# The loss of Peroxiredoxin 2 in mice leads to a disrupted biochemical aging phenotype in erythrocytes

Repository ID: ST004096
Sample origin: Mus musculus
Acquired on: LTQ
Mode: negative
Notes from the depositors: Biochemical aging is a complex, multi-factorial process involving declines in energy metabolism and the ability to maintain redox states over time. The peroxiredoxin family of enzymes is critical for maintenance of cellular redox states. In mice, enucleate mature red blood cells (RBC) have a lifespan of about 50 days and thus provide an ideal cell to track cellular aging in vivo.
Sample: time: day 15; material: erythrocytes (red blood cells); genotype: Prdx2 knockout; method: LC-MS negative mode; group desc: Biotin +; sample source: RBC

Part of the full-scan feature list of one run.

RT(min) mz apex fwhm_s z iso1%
3.68 342.1 2.4e3 3 - -
3.68 341.2 1.5e3 5 - -
3.68 676.4 1.4e3 5 - -
3.68 386.6 1.3e3 9 - -
3.69 206.3 2.5e3 8 - -
3.69 315.7 1.7e3 4 - -
3.69 402.9 1.7e3 7 - -
3.69 335.8 1.4e3 3 - -
3.69 327.2 2.7e3 13 - -
3.69 502.3 1.5e3 6 - -
3.70 485.8 1.7e3 5 - -
3.70 432.7 1.5e3 13 - -
3.70 412.3 1.5e3 6 - -
3.70 287.0 1.4e3 2 - -
3.71 328.4 3.3e3 21 - -
3.71 338.8 2.4e3 3 - -
3.71 372.4 2.2e3 3 - -
3.71 612.4 1.7e3 5 - -
3.71 246.2 1.7e3 10 - -
3.71 556.1 1.6e3 3 - -
3.71 591.8 1.5e3 5 - -
3.71 617.4 1.5e3 1 1 61
3.71 559.6 1.5e3 3 - -
3.71 540.6 1.5e3 4 - -
3.71 416.7 1.4e3 7 - -
3.72 266.5 2.6e3 3 - -
3.72 441.5 1.5e3 7 - -
3.72 437.1 1.5e3 8 - -
3.72 585.6 1.6e3 3 - -
3.72 504.5 1.5e3 9 - -
3.73 265.2 2.1e3 4 - -
3.73 480.3 1.9e3 5 - -
3.74 345.1 1.4e3 4 - -
3.74 327.8 1.4e3 7 - -
3.75 267.1 3.5e3 15 - -
3.75 259.1 2.5e3 7 - -
3.75 308.6 2.2e3 6 - -
3.75 418.0 2.1e3 5 - -
3.75 350.2 2.1e3 9 - -
3.75 394.9 1.4e3 5 - -
3.75 446.8 3.0e3 2 - -
3.75 250.3 2.6e3 5 - -
3.75 312.9 2.6e3 3 - -
3.76 519.1 1.7e3 3 - -
3.76 378.4 1.7e3 3 - -
3.76 447.8 1.6e3 2 - -
3.76 538.0 1.5e3 6 - -
3.77 579.9 1.9e3 3 - -
3.77 234.1 1.5e3 13 - -
3.78 326.8 2.3e3 4 - -
3.78 266.6 2.2e3 2 - -
3.78 456.2 2.1e3 3 - -
3.78 301.0 6.0e3 3 - -
3.78 273.0 2.7e3 5 - -
3.78 423.5 1.5e3 5 - -
3.78 470.6 1.5e3 3 - -
3.78 492.7 1.4e3 2 - -
3.78 476.4 1.3e3 2 - -
3.78 541.2 1.3e3 5 - -
3.79 312.5 4.0e3 28 - -
3.79 362.3 2.0e3 5 - -
3.79 338.5 1.9e3 4 - -
3.79 522.1 1.8e3 4 - -
3.79 323.2 1.6e3 3 - -
3.79 503.6 1.4e3 8 - -
3.80 204.2 5.0e3 2 - -
3.80 590.1 2.2e3 5 - -
3.80 286.4 2.0e3 11 - -
3.80 359.0 1.9e3 4 - -
3.80 396.5 1.7e3 6 - -
3.80 501.2 1.6e3 8 - -
3.80 315.3 1.4e3 4 - -
3.80 490.0 1.4e3 2 - -
3.80 585.1 1.4e3 5 - -
3.81 300.3 1.7e3 10 - -
3.81 424.9 1.7e3 2 - -
3.81 274.2 1.6e3 12 - -
3.81 386.3 1.5e3 1 - -
3.81 302.1 1.5e3 7 - -
3.81 488.8 1.3e3 2 - -
3.81 316.7 4.6e3 5 - -
3.81 328.8 3.7e3 18 - -
3.81 343.9 2.7e3 2 - -
3.81 602.4 2.1e3 7 - -
3.81 543.2 1.9e3 3 - -
3.81 415.1 1.4e3 6 - -
3.82 325.0 2.9e3 10 - -
3.82 500.1 1.9e3 5 - -
3.82 326.5 1.9e3 4 - -
3.82 332.5 1.8e3 2 - -
3.82 443.9 1.5e3 8 - -
3.82 430.5 1.4e3 3 - -
3.83 272.8 2.6e3 4 - -
3.83 249.2 2.5e3 5 - -
3.83 206.4 2.5e3 5 - -
3.83 310.3 2.4e3 3 - -
3.83 296.6 2.1e3 4 - -
3.83 712.2 1.4e3 2 - -
3.83 657.1 1.3e3 4 - -
3.84 624.7 1.7e3 2 - -
